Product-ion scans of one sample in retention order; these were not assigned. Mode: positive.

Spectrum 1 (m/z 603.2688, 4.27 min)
[209.048, 5]
[227.060, 64]
[228.062, 8]
[245.070, 69]
[246.072, 14]
[263.080, 55]
[264.082, 8]
[281.094, 5]
[415.164, 100]
[416.166, 31]
[417.170, 8]
[433.176, 4]
[434.177, 4]

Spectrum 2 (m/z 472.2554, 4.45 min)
[133.087, 6]
[144.077, 18]
[177.112, 6]
[469.250, 8]
[469.762, 6]
[472.257, 100]

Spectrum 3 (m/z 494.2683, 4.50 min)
[133.088, 4]
[144.079, 5]
[166.090, 5]
[177.112, 4]
[188.098, 4]
[469.238, 4]
[491.762, 8]
[494.268, 100]

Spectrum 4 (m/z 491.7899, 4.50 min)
[133.085, 72]
[144.077, 50]
[166.089, 53]
[177.111, 100]

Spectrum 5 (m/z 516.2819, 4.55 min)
[122.062, 4]
[133.084, 7]
[144.076, 9]
[166.088, 4]
[177.112, 8]
[188.103, 4]
[513.264, 9]
[513.774, 8]
[516.282, 100]

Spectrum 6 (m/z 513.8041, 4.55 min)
[133.084, 100]
[166.096, 53]
[177.114, 60]

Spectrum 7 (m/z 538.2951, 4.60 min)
[133.086, 5]
[144.074, 5]
[166.091, 4]
[177.112, 5]
[535.276, 6]
[535.786, 6]
[538.295, 100]

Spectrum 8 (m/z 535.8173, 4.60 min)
[133.086, 100]
[144.076, 74]
[166.088, 66]
[177.113, 51]

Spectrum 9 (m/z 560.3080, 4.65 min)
[133.085, 8]
[166.088, 4]
[177.115, 4]
[557.304, 8]
[557.793, 6]
[560.307, 100]

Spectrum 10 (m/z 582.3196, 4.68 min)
[133.085, 4]
[166.093, 5]
[177.110, 7]
[188.098, 9]
[579.815, 6]
[582.321, 100]

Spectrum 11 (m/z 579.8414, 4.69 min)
[133.086, 72]
[144.076, 100]
[177.109, 85]
[188.105, 42]
[265.167, 35]
[277.088, 48]
[349.183, 45]

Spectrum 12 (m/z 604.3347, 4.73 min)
[144.075, 11]
[166.088, 3]
[177.112, 6]
[479.246, 4]
[601.823, 4]
[604.334, 100]

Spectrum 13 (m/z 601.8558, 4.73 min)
[133.086, 97]
[144.076, 70]
[166.090, 100]
[177.111, 55]
[188.104, 71]
[221.135, 51]

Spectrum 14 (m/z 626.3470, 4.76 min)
[133.088, 5]
[144.076, 7]
[166.089, 4]
[177.112, 5]
[178.122, 3]
[221.139, 3]
[623.341, 5]
[623.848, 4]
[624.367, 5]
[626.346, 100]

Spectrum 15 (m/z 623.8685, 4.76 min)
[133.084, 96]
[144.074, 100]
[166.089, 47]
[177.111, 70]
[188.101, 63]

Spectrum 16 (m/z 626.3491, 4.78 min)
[133.087, 4]
[144.075, 6]
[166.087, 9]
[177.110, 5]
[626.349, 100]

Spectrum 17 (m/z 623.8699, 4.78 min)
[133.085, 79]
[144.076, 48]
[166.091, 60]
[177.114, 100]
[210.116, 45]
[221.135, 43]

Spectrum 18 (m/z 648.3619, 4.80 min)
[133.086, 8]
[134.091, 3]
[144.076, 6]
[166.090, 12]
[177.111, 8]
[221.137, 4]
[645.350, 6]
[646.338, 4]
[648.360, 100]

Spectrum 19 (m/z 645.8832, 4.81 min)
[133.086, 100]
[144.077, 64]
[166.087, 31]
[177.111, 77]
[188.102, 26]
[221.136, 25]

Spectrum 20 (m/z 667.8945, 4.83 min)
[133.087, 98]
[144.076, 60]
[166.091, 100]
[177.111, 37]
[188.101, 54]
[221.138, 23]
[265.164, 18]

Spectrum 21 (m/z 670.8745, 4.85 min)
[133.086, 8]
[144.075, 12]
[166.088, 11]
[177.111, 11]
[188.103, 7]
[670.876, 100]

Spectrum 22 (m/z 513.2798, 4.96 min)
[133.087, 44]
[144.077, 62]
[161.044, 10]
[166.089, 22]
[177.112, 20]
[188.102, 11]
[207.053, 16]
[221.140, 11]
[233.071, 20]
[277.093, 17]
[287.150, 10]
[511.276, 61]
[511.608, 43]
[513.283, 100]

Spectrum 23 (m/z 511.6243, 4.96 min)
[124.080, 16]
[133.086, 60]
[138.032, 14]
[139.036, 23]
[144.077, 66]
[166.091, 49]
[177.113, 100]
[188.105, 43]
[218.095, 20]
[221.136, 25]
[233.069, 28]
[251.077, 17]
[277.094, 18]
[321.127, 20]
[437.241, 15]
[463.249, 16]
[496.601, 15]

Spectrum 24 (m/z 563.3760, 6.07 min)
[563.376, 100]

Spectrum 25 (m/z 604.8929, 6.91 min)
[98.984, 8]
[198.991, 28]
[199.993, 5]
[200.990, 11]
[225.004, 5]
[234.969, 22]
[235.975, 6]
[236.965, 37]
[238.959, 11]
[260.983, 17]
[262.980, 19]
[296.960, 16]
[298.959, 30]
[299.958, 7]
[300.955, 15]
[358.955, 26]
[360.950, 37]
[361.951, 7]
[362.947, 21]
[364.945, 11]
[484.936, 5]
[504.925, 5]
[506.926, 8]
[542.895, 6]
[544.897, 6]
[546.936, 7]
[602.895, 46]
[604.891, 100]

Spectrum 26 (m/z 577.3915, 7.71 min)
[527.328, 5]
[577.393, 100]

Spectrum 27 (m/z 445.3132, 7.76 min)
[393.169, 5]
[445.313, 100]

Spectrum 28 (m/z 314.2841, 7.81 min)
[106.085, 8]
[107.071, 4]
[186.130, 5]
[255.230, 12]
[314.283, 100]

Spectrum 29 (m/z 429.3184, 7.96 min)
[323.316, 3]
[429.317, 100]

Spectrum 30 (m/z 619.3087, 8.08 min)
[499.356, 8]
[619.308, 100]

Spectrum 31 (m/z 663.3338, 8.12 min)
[543.391, 4]
[544.389, 2]
[561.395, 3]
[564.402, 1]
[661.398, 2]
[663.334, 100]

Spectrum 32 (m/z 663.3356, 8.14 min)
[543.388, 7]
[661.391, 5]
[663.336, 100]

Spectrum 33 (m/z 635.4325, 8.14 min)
[133.085, 6]
[539.417, 4]
[556.441, 3]
[635.433, 100]

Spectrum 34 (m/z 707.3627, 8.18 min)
[227.207, 4]
[606.427, 4]
[607.446, 4]
[707.364, 100]

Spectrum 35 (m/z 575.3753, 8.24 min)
[575.252, 4]
[575.375, 100]

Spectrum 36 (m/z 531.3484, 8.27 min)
[529.390, 3]
[531.349, 100]

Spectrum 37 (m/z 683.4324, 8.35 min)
[597.330, 3]
[683.432, 100]

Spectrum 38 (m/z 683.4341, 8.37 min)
[683.435, 100]

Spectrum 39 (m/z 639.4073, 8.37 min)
[553.291, 2]
[639.408, 100]

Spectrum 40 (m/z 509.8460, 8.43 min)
[133.086, 6]
[177.109, 4]
[421.217, 5]
[507.328, 100]
[508.332, 42]

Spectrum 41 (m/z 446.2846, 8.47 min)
[133.087, 10]
[144.078, 10]
[419.234, 10]
[443.332, 13]
[443.778, 17]
[444.337, 9]
[446.284, 100]

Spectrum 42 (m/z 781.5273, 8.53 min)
[781.526, 100]

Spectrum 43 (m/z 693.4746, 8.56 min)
[692.380, 1]
[693.475, 100]

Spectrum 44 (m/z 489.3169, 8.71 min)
[429.319, 8]
[445.298, 5]
[487.355, 100]
[489.318, 22]

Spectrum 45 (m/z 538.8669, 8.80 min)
[133.089, 55]
[144.073, 38]
[166.090, 38]
[177.113, 84]
[188.099, 42]
[221.138, 64]
[283.266, 47]
[340.321, 100]
[377.210, 40]

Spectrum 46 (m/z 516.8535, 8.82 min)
[124.083, 41]
[133.086, 61]
[144.076, 94]
[166.088, 70]
[177.111, 100]
[287.141, 49]
[289.162, 48]
[333.189, 68]
[377.216, 62]
[419.226, 31]
[514.424, 32]
[515.352, 33]

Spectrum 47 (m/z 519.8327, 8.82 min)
[133.083, 6]
[162.991, 6]
[166.087, 7]
[177.109, 6]
[357.212, 5]
[440.161, 5]
[517.369, 64]
[519.833, 100]

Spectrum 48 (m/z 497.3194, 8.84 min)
[133.085, 4]
[144.078, 7]
[175.100, 3]
[177.112, 8]
[188.100, 5]
[323.264, 3]
[333.188, 9]
[377.211, 6]
[419.223, 4]
[421.240, 3]
[494.309, 5]
[497.320, 100]

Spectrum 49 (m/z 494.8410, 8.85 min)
[102.069, 31]
[133.085, 100]
[144.077, 56]
[155.100, 25]
[166.090, 52]
[177.114, 41]
[188.105, 26]
[221.135, 40]
[289.160, 56]
[331.174, 24]
[333.187, 38]
[377.210, 52]
[419.225, 27]
[481.262, 31]

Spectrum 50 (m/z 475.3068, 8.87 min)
[133.085, 6]
[166.089, 4]
[177.114, 8]
[221.143, 3]
[282.276, 4]
[289.170, 4]
[333.190, 5]
[377.214, 5]
[419.219, 5]
[437.234, 4]
[472.798, 4]
[473.345, 33]
[475.305, 100]

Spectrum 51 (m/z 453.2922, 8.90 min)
[133.086, 8]
[333.193, 8]
[377.215, 10]
[413.285, 7]
[437.244, 8]
[450.789, 11]
[453.291, 100]

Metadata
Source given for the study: Homo sapiens
MS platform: maXis
Run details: material: child mattress dust; health: no asthma
Project: Mattress Dust
MassIVE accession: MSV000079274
